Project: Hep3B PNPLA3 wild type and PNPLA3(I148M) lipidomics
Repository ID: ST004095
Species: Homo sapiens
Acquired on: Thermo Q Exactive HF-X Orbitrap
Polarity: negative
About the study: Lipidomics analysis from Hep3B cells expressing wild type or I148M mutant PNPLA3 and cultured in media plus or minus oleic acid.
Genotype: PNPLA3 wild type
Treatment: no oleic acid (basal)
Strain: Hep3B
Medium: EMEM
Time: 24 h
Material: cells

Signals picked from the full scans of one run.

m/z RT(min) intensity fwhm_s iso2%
957.5701 13.32 1.1e5 7 -
622.5414 13.32 6.4e4 6 -
212.9788 13.33 2.7e5 276 -
777.6350 13.33 1.5e5 11 -
842.5925 13.33 1.3e5 21 -
862.5991 13.33 9.0e4 16 -
800.5597 13.33 6.7e4 8 -
690.5300 13.33 4.9e4 5 -
1025.5568 13.33 4.0e4 4 -
1345.7950 13.35 6.4e4 5 -
1028.5378 13.35 5.4e4 23 -
595.3259 13.35 4.9e4 5 -
230.9859 13.35 4.5e4 24 -
967.5696 13.36 9.1e4 27 -
822.5279 13.36 8.9e4 7 -
1008.5386 13.36 7.1e4 28 -
211.0972 13.36 4.5e4 43 -
1035.5574 13.36 4.2e4 19 -
764.5223 13.36 4.1e4 10 -
498.1535 13.36 3.9e4 13 -
877.5822 13.38 1.0e5 8 -
842.5334 13.38 8.6e4 8 -
873.6701 13.38 6.2e4 10 -
863.6025 13.38 3.8e4 23 -
583.5303 13.39 5.0e4 10 -
1102.5408 13.39 4.2e4 14 -
630.4842 13.39 4.2e4 6 -
271.2281 13.39 4.0e4 65 -
910.5202 13.39 3.8e4 6 -
619.4345 13.39 3.7e4 12 -
1150.7481 13.41 1.6e5 8 24
697.4693 13.41 7.1e4 8 -
1421.8130 13.41 4.4e4 6 -
1353.8253 13.42 2.5e5 8 46
629.4814 13.42 5.5e4 8 -
1454.8755 13.45 6.5e4 6 -
1030.7044 13.47 1.5e5 7 20
704.5238 13.48 1.6e5 7 -
904.6204 13.48 8.3e4 9 -
951.6256 13.48 5.5e4 6 -
1078.7272 13.48 4.3e4 7 -
906.6227 13.50 1.1e5 17 -
1247.7987 13.50 5.6e4 5 -
1455.8784 13.50 5.3e4 8 -
861.5646 13.50 4.5e4 10 -
786.6112 13.51 7.9e4 7 -
1192.7173 13.53 5.8e4 7 -
611.4891 13.53 3.9e4 8 -
1066.6732 13.54 1.3e5 6 29
655.4964 13.54 8.4e4 8 -
723.4887 13.54 5.4e4 16 -
892.5315 13.54 4.5e4 8 -
1251.7944 13.56 1.8e5 7 33
874.6092 13.57 2.0e5 7 21
824.5432 13.57 1.3e5 18 -
568.5315 13.57 1.1e5 7 -
610.5412 13.57 7.7e4 6 -
948.5504 13.57 4.1e4 23 -
941.6126 13.59 9.5e4 5 -
1464.8939 13.60 1.8e5 7 43
860.5477 13.60 1.3e5 8 -
907.6266 13.60 6.3e4 19 -
312.1721 13.60 4.7e4 69 -
681.5127 13.60 4.6e4 7 -
1245.7511 13.60 4.0e4 5 -
826.5176 13.60 3.8e4 11 -
798.5276 13.62 2.6e5 9 13
904.5310 13.62 2.5e5 8 18
972.5188 13.62 1.2e5 7 -
214.4131 13.62 8.2e4 11 -
1538.1191 13.62 5.2e4 5 -
928.5304 13.62 4.7e4 5 -
1542.1484 13.62 4.2e4 6 -
769.9527 13.62 3.9e4 4 -
598.5419 13.62 3.9e4 5 -
841.6462 13.63 2.3e5 19 16
762.5659 13.63 2.1e5 18 -
898.5160 13.63 1.4e5 8 -
966.5019 13.63 1.0e5 7 -
912.5958 13.63 7.8e4 19 -
866.5167 13.63 6.7e4 9 -
882.5439 13.63 6.4e4 8 -
768.1744 13.63 4.8e4 8 -
1040.5049 13.65 6.4e4 7 -
852.5163 13.65 5.8e4 8 -
860.4971 13.65 3.7e4 10 -
726.5454 13.66 3.2e5 10 13
886.5809 13.66 3.1e5 24 16
788.5828 13.66 2.4e5 20 -
1004.6893 13.66 4.5e4 5 -
763.5689 13.68 9.9e4 18 -
1060.5700 13.68 3.9e4 23 -
807.5765 13.69 2.3e5 8 9
924.5953 13.69 2.3e5 21 19
903.5988 13.71 1.9e5 7 -
992.5821 13.71 7.9e4 20 -
789.5831 13.71 6.5e4 20 -
876.5762 13.71 3.8e4 6 -
954.5673 13.72 7.7e4 24 -
1133.7045 13.74 8.6e4 12 -
1367.8406 13.74 8.4e4 9 -
1329.8035 13.74 4.7e4 6 -
629.4436 13.75 4.7e4 43 -
913.5987 13.75 4.5e4 20 -
744.5959 13.75 3.9e4 44 -
821.5984 13.77 2.1e5 15 -
818.5356 13.77 1.0e5 7 -
886.5214 13.77 6.1e4 7 -
1180.7584 13.77 5.3e4 7 -
950.6098 13.77 5.2e4 25 -
894.6235 13.79 5.0e4 29 -
514.8933 13.79 4.7e4 38 -
214.4165 13.79 4.4e4 10 -
1480.8886 13.80 1.7e5 7 42
702.5421 13.80 6.3e4 26 -
1014.7106 13.81 2.2e5 6 23
962.6786 13.81 9.6e4 6 -
594.5474 13.81 8.4e4 6 -
662.5349 13.81 6.4e4 5 -
373.0501 13.81 3.7e4 33 -
1438.8786 13.83 3.3e5 6 46
848.5430 13.83 1.7e5 7 -
1104.7434 13.83 4.9e4 6 -
627.5319 13.84 2.5e5 7 7
1218.7338 13.84 7.7e4 6 -
1248.3090 13.84 4.5e4 6 83
916.5306 13.84 4.3e4 8 -
600.5132 13.86 2.8e5 7 36
564.5360 13.86 2.5e5 7 -
777.5644 13.86 2.3e5 8 -
838.5979 13.86 1.3e5 18 -
724.5209 13.86 5.4e4 7 -
866.5911 13.88 2.6e5 11 -
547.2971 13.88 1.1e5 31 110
888.6784 13.88 4.7e4 7 -
215.1285 13.88 4.0e4 31 -
546.2991 13.89 6.0e4 25 -
545.2972 13.89 6.0e4 31 -
486.9967 13.89 4.0e4 42 -
1277.8101 13.91 3.1e5 7 39
868.6066 13.91 1.6e5 16 -
446.9057 13.91 4.5e4 31 -
720.5896 13.92 4.1e4 45 -
865.6187 13.94 4.9e4 22 -
1050.6772 13.95 1.4e5 8 28
232.9864 13.95 1.2e5 27 -
212.9105 13.95 1.1e5 29 -
299.9190 13.97 1.6e5 48 -
1303.7863 13.97 1.2e5 7 32
378.9185 13.97 7.4e4 38 -
250.9645 13.97 5.8e4 55 -
1341.8245 13.97 5.0e4 10 -
221.8785 13.97 3.9e4 30 -
220.8772 13.98 7.1e4 22 -
692.5454 13.98 5.8e4 6 -
657.4749 13.98 5.2e4 40 -
314.1123 13.98 4.9e4 26 -
224.8800 13.98 4.3e4 39 -
791.6002 14.00 2.9e5 29 -
384.9354 14.00 2.0e5 27 -
764.5809 14.00 2.0e5 25 -
228.9055 14.00 1.4e5 23 -
868.6532 14.00 9.6e4 6 -
862.6086 14.01 2.9e5 7 38
904.6197 14.01 8.0e4 9 -
929.6132 14.01 5.7e4 6 -
212.9645 14.01 4.7e4 57 -
275.0764 14.01 4.7e4 23 -
234.9293 14.01 4.0e4 38 -
988.6947 14.03 2.2e5 7 17
271.0160 14.03 2.1e5 28 -
329.0326 14.03 1.9e5 61 -
1159.7189 14.03 1.2e5 12 30
753.5774 14.05 1.6e5 14 18
300.0965 14.05 1.2e5 47 -
242.9945 14.05 4.0e4 18 -
685.5896 14.06 1.4e5 18 -
930.5467 14.06 1.2e5 8 -
726.5460 14.06 8.4e4 8 -
1126.7476 14.06 3.8e4 7 -
249.9636 14.08 2.5e5 64 -
762.6010 14.08 2.3e5 34 -
730.5650 14.08 1.5e5 6 -
662.5737 14.08 1.2e5 8 -
777.5492 14.08 1.1e5 25 -
719.5864 14.08 7.6e4 29 -
924.5297 14.08 7.2e4 7 -
998.5338 14.08 5.8e4 7 -
294.9519 14.08 4.4e4 17 -
992.5164 14.08 3.9e4 6 -
845.5953 14.09 1.6e5 4 -
359.0709 14.09 4.3e4 46 -
733.6076 14.09 3.9e4 5 -
891.5970 14.11 2.8e5 7 23
752.5617 14.11 8.6e4 8 -
229.1443 14.11 4.2e4 9 -
772.5692 14.11 3.9e4 8 -
967.5040 14.11 3.8e4 6 -
1095.8533 14.12 2.0e5 31 -
1040.5051 14.12 5.9e4 7 -
550.3009 14.12 5.0e4 29 -
792.6080 14.12 4.6e4 13 -
1397.8524 14.14 2.1e5 7 37
904.5308 14.14 2.0e5 8 -
859.5830 14.14 1.2e5 17 -
898.5146 14.14 1.1e5 7 -
972.5191 14.14 1.0e5 7 -
219.8783 14.14 6.3e4 30 -
882.5445 14.14 6.2e4 9 -
1034.4873 14.14 5.3e4 7 -
1164.7627 14.15 2.8e5 7 26
1024.6614 14.15 2.5e5 7 27
777.6345 14.15 1.8e5 84 -
865.5805 14.15 1.6e5 6 -
750.5302 14.15 8.0e4 16 -
1351.8474 14.15 7.3e4 5 -
407.1688 14.15 6.4e4 44 -
966.5018 14.15 6.4e4 7 -
1464.8943 14.17 1.6e5 7 27
430.0692 14.17 5.1e4 32 -
710.5564 14.17 3.9e4 5 -
653.5482 14.18 1.3e5 6 -
316.9477 14.18 9.4e4 43 -
218.8776 14.18 3.8e4 34 -
844.6081 14.20 2.8e5 14 35
626.5285 14.20 1.5e5 6 41
1196.7887 14.20 1.0e5 7 -
590.5518 14.20 9.5e4 6 -
816.6115 14.20 8.6e4 32 -
751.5340 14.20 5.7e4 10 -
934.6539 14.20 5.2e4 18 -
452.9229 14.20 4.0e4 8 -
326.1876 14.20 4.0e4 65 -
756.5548 14.22 3.2e5 9 -
826.6411 14.22 1.9e5 8 15
897.6324 14.22 1.8e5 13 -
264.9344 14.22 7.7e4 64 -
991.6575 14.22 5.5e4 6 -
295.2278 14.22 4.3e4 16 -
840.6136 14.23 1.9e5 17 -
769.6244 14.23 6.5e4 13 -
886.5591 14.23 4.8e4 6 -
1367.8402 14.24 7.9e4 7 32
898.6357 14.26 8.3e4 14 -
956.5616 14.26 6.6e4 7 -
1468.8887 14.26 4.6e4 8 -
888.5742 14.27 2.5e5 7 15
817.6169 14.27 5.8e4 11 -
716.6166 14.27 4.0e4 26 -
1261.8153 14.29 3.0e5 6 33
754.6201 14.29 1.1e5 6 -
939.6069 14.29 7.9e4 20 -
950.5437 14.29 6.3e4 5 -
854.5184 14.29 5.3e4 4 -
918.6156 14.29 4.4e4 5 -
908.6392 14.31 3.6e5 23 -
871.6167 14.31 3.0e5 23 16
868.6121 14.31 1.8e5 8 -
1186.7389 14.31 7.6e4 11 -
743.6050 14.32 1.9e5 17 -
786.5275 14.32 1.5e5 9 -
688.5892 14.32 1.1e5 7 -
870.6226 14.32 9.6e4 31 -
906.6235 14.32 9.3e4 10 -
916.6093 14.32 8.6e4 11 -
942.5662 14.33 1.5e5 17 -
838.5586 14.35 3.2e5 10 -
818.5915 14.35 2.2e5 20 -
1265.8101 14.35 1.2e5 10 39
936.5503 14.35 1.1e5 16 -
767.6080 14.35 7.6e4 6 -
797.5646 14.35 4.9e4 14 -
956.6104 14.35 4.4e4 5 -
900.5375 14.35 4.0e4 5 -
1138.7470 14.36 1.6e5 10 -
927.6144 14.36 1.4e5 14 -
796.6419 14.36 1.3e5 15 -
991.6366 14.36 1.0e5 6 -
1185.7356 14.36 9.5e4 11 -
1075.8832 14.36 6.0e4 8 -
771.5331 14.36 5.8e4 6 -
214.4116 14.38 1.6e5 17 -
778.6368 14.38 9.8e4 45 -
710.6501 14.38 8.6e4 39 -
1010.5551 14.38 6.8e4 7 -
1559.1823 14.38 6.7e4 11 -
738.6719 14.39 8.7e4 12 -
1595.2024 14.39 8.5e4 16 -
751.5302 14.39 7.6e4 4 -
882.5377 14.39 5.9e4 11 -
313.2385 14.39 5.4e4 29 -
227.0922 14.39 5.0e4 46 -
874.5133 14.41 3.5e5 9 -
926.6106 14.41 2.3e5 19 -
909.6426 14.41 2.1e5 23 -
796.5662 14.41 1.2e5 6 -
1555.2121 14.41 1.1e5 9 -
636.5577 14.41 8.3e4 4 -
797.6445 14.41 7.8e4 15 -
832.1585 14.41 7.2e4 11 -
824.5828 14.41 7.1e4 21 -
1097.8598 14.41 6.9e4 19 -
302.8294 14.41 6.4e4 13 -
834.5383 14.41 6.3e4 7 -
866.6305 14.41 6.0e4 12 -
482.3355 14.41 5.1e4 20 -
581.1382 14.41 3.8e4 24 -
795.6368 14.42 3.3e5 15 -
1490.1154 14.42 2.3e5 6 55
1506.1464 14.42 1.8e5 7 39
948.5175 14.42 1.3e5 11 -
920.6443 14.42 1.2e5 6 -
985.6168 14.42 8.9e4 12 -
1016.5050 14.42 7.1e4 11 -
745.1804 14.42 6.8e4 4 -
795.5945 14.42 6.7e4 6 -
1558.1790 14.42 6.6e4 8 -
926.5232 14.42 5.8e4 10 -
1532.1628 14.44 2.9e5 7 62
858.5442 14.44 1.8e5 11 -
612.5588 14.44 9.2e4 11 -
344.9791 14.44 8.6e4 65 -
1512.0986 14.44 8.4e4 6 -
511.4733 14.44 8.4e4 38 -
1010.4896 14.44 6.9e4 9 -
815.6043 14.45 2.4e5 44 -
917.6146 14.45 2.3e5 8 -
942.5008 14.45 1.6e5 9 -
481.3324 14.45 1.5e5 15 -
861.6333 14.45 1.5e5 17 -
828.5173 14.45 1.3e5 11 -
832.6829 14.45 1.1e5 19 -
833.0373 14.45 8.8e4 10 -
1594.1978 14.45 8.8e4 16 -
1600.1493 14.45 7.4e4 8 -
208.1520 14.45 6.2e4 14 -
1643.2665 14.45 5.9e4 12 -
1622.2208 14.45 5.5e4 12 -
757.6463 14.45 4.8e4 8 -
794.6323 14.47 3.5e5 59 -
803.5840 14.47 8.1e4 6 -
680.5464 14.47 6.0e4 8 -
208.1572 14.47 5.4e4 22 -
1095.8531 14.48 2.5e5 43 -
799.6100 14.48 1.6e5 45 -
1030.5528 14.48 1.2e5 20 -
214.4153 14.48 1.2e5 20 -
1449.8431 14.48 8.2e4 8 -
674.4852 14.48 7.4e4 82 -
850.5591 14.48 4.9e4 8 -
902.6018 14.50 2.5e5 20 -
214.1346 14.50 1.4e5 139 -
1620.2144 14.50 1.2e5 17 -
694.5994 14.50 8.8e4 6 -
1050.6775 14.50 8.0e4 6 -
970.5885 14.50 7.7e4 19 -
760.5143 14.50 6.4e4 31 -
947.5898 14.50 5.9e4 19 -
297.1622 14.50 5.7e4 38 -
1261.8170 14.50 4.7e4 4 -
849.5980 14.51 9.5e4 22 -
870.6227 14.51 7.7e4 13 -
916.5692 14.51 7.3e4 14 -
1036.5698 14.52 1.2e5 22 -
1148.7689 14.52 6.3e4 5 -
994.5969 14.52 4.6e4 14 -
1166.5252 14.52 4.4e4 13 -
968.5824 14.54 3.6e5 26 -
962.5661 14.54 2.0e5 22 -
1621.2156 14.54 1.2e5 14 -
832.5334 14.54 1.2e5 15 -
946.5870 14.54 7.5e4 26 -
1010.5547 14.54 5.9e4 10 -
1031.5549 14.54 5.9e4 18 -
1262.7576 14.54 5.8e4 4 -
880.6066 14.54 4.0e4 5 -
678.5486 14.56 3.4e5 19 -
825.6479 14.56 7.9e4 14 -
829.5969 14.56 6.9e4 20 -
839.6542 14.56 6.7e4 12 -
832.1465 14.56 4.7e4 9 -
840.6700 14.56 4.2e4 4 -
958.5508 14.56 3.9e4 6 -
846.6006 14.57 2.3e5 7 -
688.5890 14.57 2.0e5 6 -
789.5489 14.57 5.1e4 30 -
855.5901 14.57 4.0e4 24 -
780.5666 14.57 3.7e4 11 -
756.5776 14.59 1.3e5 6 -
732.5556 14.59 1.2e5 6 -
1104.5567 14.59 5.9e4 21 -
764.5593 14.60 1.7e5 6 -
1452.8925 14.60 1.1e5 8 -
917.5720 14.60 3.8e4 6 -
836.5436 14.61 4.8e4 16 -
792.5759 14.61 4.7e4 22 -
742.5397 14.61 3.9e4 14 -
716.5240 14.61 3.7e4 21 -
708.6149 14.63 5.3e4 5 -
984.5572 14.63 4.5e4 13 -
